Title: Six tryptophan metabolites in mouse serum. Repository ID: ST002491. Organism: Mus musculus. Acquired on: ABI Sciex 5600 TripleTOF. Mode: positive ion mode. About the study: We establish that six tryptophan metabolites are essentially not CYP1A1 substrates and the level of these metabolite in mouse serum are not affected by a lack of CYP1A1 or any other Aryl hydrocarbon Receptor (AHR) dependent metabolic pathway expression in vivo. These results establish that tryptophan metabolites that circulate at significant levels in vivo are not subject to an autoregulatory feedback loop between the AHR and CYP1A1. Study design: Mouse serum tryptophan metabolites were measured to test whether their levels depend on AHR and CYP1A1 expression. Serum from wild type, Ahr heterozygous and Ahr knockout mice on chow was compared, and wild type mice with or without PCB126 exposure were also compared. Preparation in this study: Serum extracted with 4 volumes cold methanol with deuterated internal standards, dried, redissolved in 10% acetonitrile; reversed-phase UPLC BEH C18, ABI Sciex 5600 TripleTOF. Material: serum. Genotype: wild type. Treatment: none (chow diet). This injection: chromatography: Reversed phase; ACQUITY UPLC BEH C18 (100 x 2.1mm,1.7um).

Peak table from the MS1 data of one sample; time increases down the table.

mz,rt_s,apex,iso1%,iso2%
371.0951,295,2.0e2,-,-
399.9117,295,1.8e2,-,-
727.9616,295,1.4e2,-,-
277.0102,295,1.3e2,-,-
56.0113,295,1.3e2,-,-
247.0843,295,1.3e2,-,-
327.0762,295,9.4e1,-,-
543.2751,298,4.2e2,-,-
480.1971,298,3.0e2,-,-
290.9911,298,2.6e2,-,-
167.0682,298,2.5e2,-,-
287.0776,298,2.2e2,-,-
521.2926,298,2.1e2,-,-
284.9377,298,1.6e2,-,-
527.2805,298,1.4e2,-,-
436.3395,298,1.2e2,-,-
239.0878,301,1.6e3,-,-
740.3560,303,2.5e2,-,-
309.9625,303,1.2e2,-,-
245.1347,308,1.7e3,12,-
207.0622,308,1.2e3,-,-
305.1546,308,1.4e2,-,-
241.1039,311,1.7e3,-,-
232.1532,311,1.4e3,-,-
411.1601,311,1.4e3,-,-
123.0793,311,1.4e3,-,-
151.0744,311,1.4e3,-,-
258.0171,311,6.2e2,-,-
119.0847,311,2.6e2,-,-
141.0902,311,2.1e2,-,-
332.0951,311,1.4e2,-,-
638.3533,313,1.6e2,-,-
55.0090,313,1.5e2,-,-
485.2704,316,2.0e3,-,-
463.2869,316,5.6e2,-,-
139.0743,316,3.3e2,-,-
129.0538,316,1.8e2,-,-
148.0386,316,1.2e2,-,-
261.1250,316,9.8e1,-,-
612.3334,319,3.3e2,-,-
